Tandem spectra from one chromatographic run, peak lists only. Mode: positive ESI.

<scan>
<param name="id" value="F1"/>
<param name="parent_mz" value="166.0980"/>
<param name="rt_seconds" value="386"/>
<moz>80.947 84.960 96.089 105.033 108.045 112.967 114.092 123.040 124.087 125.985 143.999 148.085 149.089 162.002 163.027 166.096</moz>
<intensity>229 444 185 242 216 198 22 246 449 427 194 664 167 185 211 999</intensity>
</scan>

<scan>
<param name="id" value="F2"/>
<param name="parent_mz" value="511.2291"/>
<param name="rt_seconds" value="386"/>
<moz>102.093 160.997 188.998 211.170 212.064 227.201 232.093 233.078 233.132 234.079 234.102 235.123 254.960 301.143 301.206 302.135 306.244 315.891 331.279 337.109 344.866 352.074 360.231 360.665 365.130 378.443 381.237 383.212 387.016 409.016 429.961 441.139 478.325 480.162 490.041 509.386</moz>
<intensity>146 219 116 110 100 137 168 999 110 85 259 100 122 171 152 116 143 161 195 186 104 158 186 177 91 216 97 210 104 94 131 100 125 128 155 122</intensity>
</scan>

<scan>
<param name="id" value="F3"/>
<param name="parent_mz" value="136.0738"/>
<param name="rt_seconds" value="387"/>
<moz>115.998 136.076</moz>
<intensity>198 999</intensity>
</scan>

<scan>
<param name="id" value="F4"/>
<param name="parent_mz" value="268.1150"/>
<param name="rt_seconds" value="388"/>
<moz>83.084 100.991 133.966 137.137 147.119 172.102 186.111 197.155 203.134 204.967 205.021 205.138 208.096 208.931 211.078 225.134 243.051 249.142 252.174 253.109 268.111</moz>
<intensity>270 449 595 640 494 528 561 404 741 584 303 629 494 550 135 651 438 561 415 471 999</intensity>
</scan>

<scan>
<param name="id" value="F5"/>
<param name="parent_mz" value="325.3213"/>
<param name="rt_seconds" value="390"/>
<moz>111.115 114.092 127.147 156.943 161.103 177.931 179.960 180.038 185.034 195.181 201.182 208.061 212.116 219.081 221.980 247.085 252.265 255.811 264.931 266.198 267.059 267.279 268.278 269.044 271.003 277.090 282.319 283.266 291.164 297.282 299.002 307.233 309.293 323.283 323.348 325.322</moz>
<intensity>176 209 206 191 147 165 158 143 125 125 147 132 206 154 118 176 118 143 140 176 136 180 140 231 121 132 209 132 169 147 169 140 147 165 136 999</intensity>
</scan>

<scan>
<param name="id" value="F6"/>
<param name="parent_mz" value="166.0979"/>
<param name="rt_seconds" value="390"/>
<moz>84.960 87.039 98.971 105.039 106.046 107.057 109.095 124.084 125.070 125.986 143.995 149.028 149.130 153.033 162.010 166.099</moz>
<intensity>226 162 246 546 320 217 266 246 192 797 340 276 192 271 285 999</intensity>
</scan>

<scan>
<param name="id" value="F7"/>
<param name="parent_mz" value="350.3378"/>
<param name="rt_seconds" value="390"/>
<moz>119.141 128.108 135.003 136.075 172.988 185.169 185.204 191.062 200.033 216.040 217.196 224.196 237.109 260.934 283.149 285.936 286.996 291.022 299.683 301.942 301.980 319.086 321.310 327.008 333.305 343.951 350.339</moz>
<intensity>20 184 229 209 180 209 57 156 270 319 115 201 156 217 164 115 209 123 279 135 242 98 180 172 225 192 999</intensity>
</scan>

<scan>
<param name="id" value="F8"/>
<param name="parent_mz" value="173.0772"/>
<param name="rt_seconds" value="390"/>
<moz>84.960 87.052 114.091 115.897 121.098 132.008 132.081 143.031 155.083 156.921 159.165 171.089 173.079</moz>
<intensity>620 663 792 146 336 155 448 491 448 465 413 456 999</intensity>
</scan>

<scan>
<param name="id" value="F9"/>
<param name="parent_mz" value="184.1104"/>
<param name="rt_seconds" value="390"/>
<moz>84.958 85.061 97.969 106.033 109.102 114.964 115.996 116.984 125.073 126.091 126.120 127.080 127.973 137.958 141.961 143.994 145.000 152.080 154.092 154.119 159.974 160.966 162.006 172.048 178.991 182.017 184.112</moz>
<intensity>191 292 348 303 241 298 286 337 191 28 73 331 298 219 286 67 292 348 230 146 337 185 505 410 253 314 999</intensity>
</scan>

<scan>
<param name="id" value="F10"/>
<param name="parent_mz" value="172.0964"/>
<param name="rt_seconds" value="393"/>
<moz>87.039 88.951 89.936 93.059 114.090 115.985 125.128 136.937 143.994 153.937 164.074 172.094</moz>
<intensity>434 481 641 424 471 396 575 273 405 273 603 999</intensity>
</scan>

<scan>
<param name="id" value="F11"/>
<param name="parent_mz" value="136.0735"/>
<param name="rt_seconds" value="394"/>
<moz>83.043 136.072</moz>
<intensity>354 999</intensity>
</scan>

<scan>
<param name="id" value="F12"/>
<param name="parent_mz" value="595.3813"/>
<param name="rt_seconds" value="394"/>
<moz>205.942 252.044 261.111 302.146 305.129 321.117 330.035 333.174 337.113 346.193 357.241 365.136 365.229 366.144 373.240 379.268 402.017 431.682 432.120 447.988 467.073 475.256 485.391 499.145 511.776 523.305 532.239 533.304 535.188 536.960 537.140 540.019 551.160 555.266 579.397 595.382</moz>
<intensity>120 313 200 169 183 134 158 120 123 169 144 148 109 278 169 102 176 197 109 200 109 204 158 151 148 144 130 151 102 208 144 98 158 137 127 999</intensity>
</scan>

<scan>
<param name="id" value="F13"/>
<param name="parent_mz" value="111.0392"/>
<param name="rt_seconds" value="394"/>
<moz>87.002 88.023 100.028</moz>
<intensity>482 999 214</intensity>
</scan>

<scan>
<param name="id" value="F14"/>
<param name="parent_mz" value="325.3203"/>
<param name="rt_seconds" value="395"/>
<moz>95.012 97.103 107.084 143.110 149.133 153.128 153.158 168.138 181.157 199.169 201.004 211.095 212.127 220.900 221.761 225.137 238.148 247.244 258.102 265.253 267.058 277.219 280.010 282.979 283.262 285.274 323.261 325.323</moz>
<intensity>203 302 247 285 285 340 269 143 241 236 209 230 198 181 132 225 154 252 154 346 263 225 252 241 439 241 335 999</intensity>
</scan>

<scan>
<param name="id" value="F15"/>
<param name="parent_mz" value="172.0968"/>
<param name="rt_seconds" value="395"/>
<moz>87.043 90.901 153.961 154.146 172.095</moz>
<intensity>999 616 616 106 999</intensity>
</scan>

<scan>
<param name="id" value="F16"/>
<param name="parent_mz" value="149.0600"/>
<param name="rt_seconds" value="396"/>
<moz>98.979 106.876 121.032 121.041 121.044 128.016 149.057</moz>
<intensity>451 54 494 408 473 645 999</intensity>
</scan>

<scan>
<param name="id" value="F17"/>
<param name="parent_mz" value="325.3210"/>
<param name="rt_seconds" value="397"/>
<moz>105.079 111.083 111.113 114.090 114.126 123.113 145.988 149.130 162.988 167.165 167.996 170.108 196.065 209.190 216.116 222.905 225.107 238.117 242.165 244.059 251.079 256.190 261.220 276.772 278.107 281.299 282.965 283.260 284.261 285.308 295.208 297.070 306.182 323.180 323.264 325.321</moz>
<intensity>247 233 247 266 275 159 238 285 229 196 257 173 271 257 275 224 252 210 196 233 205 117 177 135 215 327 182 191 163 201 182 266 201 173 243 999</intensity>
</scan>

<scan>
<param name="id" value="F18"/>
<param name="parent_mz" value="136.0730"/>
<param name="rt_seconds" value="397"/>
<moz>94.063 95.043 124.047 136.075</moz>
<intensity>452 351 55 999</intensity>
</scan>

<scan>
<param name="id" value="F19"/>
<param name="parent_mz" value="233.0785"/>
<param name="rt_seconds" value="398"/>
<moz>84.958 87.048 113.096 130.085 130.834 143.994 157.040 157.202 164.117 164.984 172.097 179.102 189.033 190.971 191.078 210.904 211.161 211.933 213.078 215.129 217.105 222.123 233.079</moz>
<intensity>70 79 50 74 72 56 39 19 61 33 200 28 78 49 71 51 26 47 49 65 89 71 999</intensity>
</scan>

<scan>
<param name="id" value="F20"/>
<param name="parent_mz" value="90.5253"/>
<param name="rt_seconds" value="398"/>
<moz>79.018 84.714 85.521 87.006 87.504 88.022 88.545</moz>
<intensity>999 367 489 469 428 523 292</intensity>
</scan>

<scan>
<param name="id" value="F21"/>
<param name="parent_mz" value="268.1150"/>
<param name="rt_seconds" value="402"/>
<moz>84.956 101.058 108.082 128.095 131.071 172.106 173.106 178.096 186.113 186.133 194.130 196.077 197.169 209.124 210.123 211.017 212.075 212.141 228.127 237.084 239.177 250.078 268.117</moz>
<intensity>458 433 475 366 400 483 533 450 949 433 391 366 458 483 408 375 300 425 150 225 425 516 999</intensity>
</scan>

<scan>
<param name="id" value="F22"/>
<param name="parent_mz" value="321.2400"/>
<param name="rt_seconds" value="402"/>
<moz>117.069 148.987 185.050 201.120 209.196 239.250 254.094 255.055 257.136 263.006 263.122 265.242 269.870 275.048 280.896 287.239 305.250 317.951 319.136 319.189</moz>
<intensity>874 785 303 553 999 571 517 802 589 535 785 250 232 856 535 624 874 357 785 589</intensity>
</scan>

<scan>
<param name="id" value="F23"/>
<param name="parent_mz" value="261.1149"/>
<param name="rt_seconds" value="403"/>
<moz>95.082 101.948 105.069 151.042 154.925 160.987 162.000 164.989 176.037 177.836 184.105 186.098 188.007 200.126 202.951 204.080 212.933 226.150 244.998</moz>
<intensity>781 708 854 800 727 618 563 781 708 218 654 999 509 145 854 636 854 672 382</intensity>
</scan>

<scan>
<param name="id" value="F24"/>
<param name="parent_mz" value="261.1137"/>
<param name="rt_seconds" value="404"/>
<moz>129.096 130.062 140.996 148.979 162.073 175.995 179.963 183.106 184.094 203.033 215.065 241.090 244.921 251.085</moz>
<intensity>396 878 689 672 775 310 999 947 706 930 620 482 396 534</intensity>
</scan>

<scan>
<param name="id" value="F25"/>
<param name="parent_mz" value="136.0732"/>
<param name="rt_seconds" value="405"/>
<moz>94.067 98.989 104.032 110.943 114.039 136.074</moz>
<intensity>322 276 414 131 309 999</intensity>
</scan>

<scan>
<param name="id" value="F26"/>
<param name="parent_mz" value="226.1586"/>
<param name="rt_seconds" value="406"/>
<moz>105.037 107.969 124.085 128.050 142.908 142.972 149.096 161.972 162.007 162.943 165.069 169.083 169.194 175.990 181.797 183.110 184.110 185.074 186.109 189.064 203.135 209.121 209.151 209.224 212.145 221.152 226.159</moz>
<intensity>205 214 192 227 236 129 178 290 254 178 294 236 223 232 129 254 178 196 236 245 80 85 294 183 236 290 999</intensity>
</scan>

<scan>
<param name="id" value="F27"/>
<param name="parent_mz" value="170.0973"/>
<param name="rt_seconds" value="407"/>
<moz>92.051 109.027 125.064 130.968</moz>
<intensity>648 999 421 596</intensity>
</scan>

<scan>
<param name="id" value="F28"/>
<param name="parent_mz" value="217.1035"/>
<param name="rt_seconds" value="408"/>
<moz>96.003 116.987 123.080 123.113 125.028 134.886 135.925 136.080 145.072 165.046 165.086 165.163 171.100 172.095 174.952 215.027 215.266 217.106</moz>
<intensity>200 228 224 133 170 133 122 204 248 119 163 61 180 153 122 245 85 999</intensity>
</scan>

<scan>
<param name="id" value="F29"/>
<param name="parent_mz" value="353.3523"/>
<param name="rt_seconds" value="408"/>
<moz>87.043 99.063 103.059 107.046 109.025 111.117 113.077 117.076 117.996 129.102 131.090 133.102 142.158 145.103 147.090 155.059 157.103 209.204 210.200 213.203 240.084 241.031 251.265 275.052 281.262 287.950 295.219 309.195 313.296 320.238 326.020 331.303 331.735 332.307 351.198 353.356</moz>
<intensity>251 209 186 232 200 265 492 205 181 321 279 209 181 260 316 274 293 232 270 205 256 200 218 200 246 251 246 256 177 353 214 414 200 195 200 999</intensity>
</scan>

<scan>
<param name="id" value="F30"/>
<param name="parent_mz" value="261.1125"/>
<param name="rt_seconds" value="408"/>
<moz>139.069 172.030 172.095 175.115 184.103 186.104 217.257 219.134</moz>
<intensity>232 384 697 407 999 476 569 476</intensity>
</scan>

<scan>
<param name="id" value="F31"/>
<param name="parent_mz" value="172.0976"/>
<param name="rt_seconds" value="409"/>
<moz>105.031 110.074 113.096 114.090 130.017 153.089 155.108 172.101</moz>
<intensity>719 546 866 746 706 733 679 999</intensity>
</scan>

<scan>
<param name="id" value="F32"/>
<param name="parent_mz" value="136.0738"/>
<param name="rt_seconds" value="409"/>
<moz>118.061 133.525 136.076</moz>
<intensity>206 43 999</intensity>
</scan>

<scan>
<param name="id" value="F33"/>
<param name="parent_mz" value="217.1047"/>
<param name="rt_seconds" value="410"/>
<moz>136.087 137.942 139.149 148.083 158.081 169.093 173.119 176.095 189.156 200.084 217.103</moz>
<intensity>224 200 214 195 336 205 258 166 288 258 999</intensity>
</scan>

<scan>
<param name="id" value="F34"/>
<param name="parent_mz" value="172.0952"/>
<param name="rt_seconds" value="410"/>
<moz>95.086 131.935 153.119 172.096</moz>
<intensity>241 326 99 999</intensity>
</scan>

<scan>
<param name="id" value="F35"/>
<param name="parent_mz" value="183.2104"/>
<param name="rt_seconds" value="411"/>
<moz>85.097 97.967 99.120 99.969 105.033 109.100 113.962 119.102 123.132 141.077 143.999 149.125 151.093 154.833 159.967 160.055 161.967 164.089 169.093 180.016</moz>
<intensity>468 479 666 364 999 624 541 905 219 448 489 510 146 270 749 531 448 114 468 572</intensity>
</scan>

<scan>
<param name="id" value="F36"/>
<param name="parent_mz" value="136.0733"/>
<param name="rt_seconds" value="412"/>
<moz>89.231 127.643 136.074</moz>
<intensity>136 16 999</intensity>
</scan>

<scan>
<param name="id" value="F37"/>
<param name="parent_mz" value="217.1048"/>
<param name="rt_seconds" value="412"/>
<moz>80.951 82.024 123.119 123.135 135.121 137.946 144.104 148.073 161.878 174.973 177.942 181.187 183.100 194.016 210.985 213.877 217.105</moz>
<intensity>223 146 146 40 120 91 120 111 131 34 91 74 123 103 31 154 999</intensity>
</scan>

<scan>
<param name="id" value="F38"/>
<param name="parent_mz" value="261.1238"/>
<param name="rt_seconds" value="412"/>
<moz>83.083 87.041 125.084 141.060 147.124 166.107 167.116 175.134 183.140 186.112 187.114 189.039 197.027 199.005 202.099 203.059 204.248 228.164 243.181 259.119 261.123</moz>
<intensity>162 241 162 182 288 130 186 213 118 182 253 130 265 126 158 130 288 249 182 174 999</intensity>
</scan>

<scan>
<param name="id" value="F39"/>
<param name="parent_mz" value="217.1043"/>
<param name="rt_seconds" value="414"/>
<moz>82.015 101.057 105.029 133.973 151.979 158.089 176.095 189.031 193.123 198.106 201.018 217.106</moz>
<intensity>166 192 222 200 118 152 215 170 174 266 155 999</intensity>
</scan>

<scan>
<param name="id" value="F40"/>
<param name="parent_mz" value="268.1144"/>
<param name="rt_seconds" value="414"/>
<moz>81.069 87.043 97.113 133.088 152.043 154.097 160.941 166.018 170.134 172.098 174.091 183.006 185.126 186.111 186.147 187.113 189.121 194.083 194.826 196.163 197.186 203.056 203.130 211.086 211.130 211.208 225.105 242.125 244.047 244.765 249.105 249.142 251.193 268.117</moz>
<intensity>298 230 180 316 261 112 391 267 136 627 223 174 360 999 385 273 292 304 211 124 242 348 409 205 199 174 261 341 155 304 261 254 298 552</intensity>
</scan>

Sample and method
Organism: Homo sapiens
Mass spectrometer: maXis (Bruker Daltonics maXis series)
Preparation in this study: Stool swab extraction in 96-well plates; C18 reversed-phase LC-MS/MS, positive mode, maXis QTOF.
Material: human stool
Title: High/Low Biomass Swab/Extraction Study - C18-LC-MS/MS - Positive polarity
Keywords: HighBiomass, LowBiomass
MassIVE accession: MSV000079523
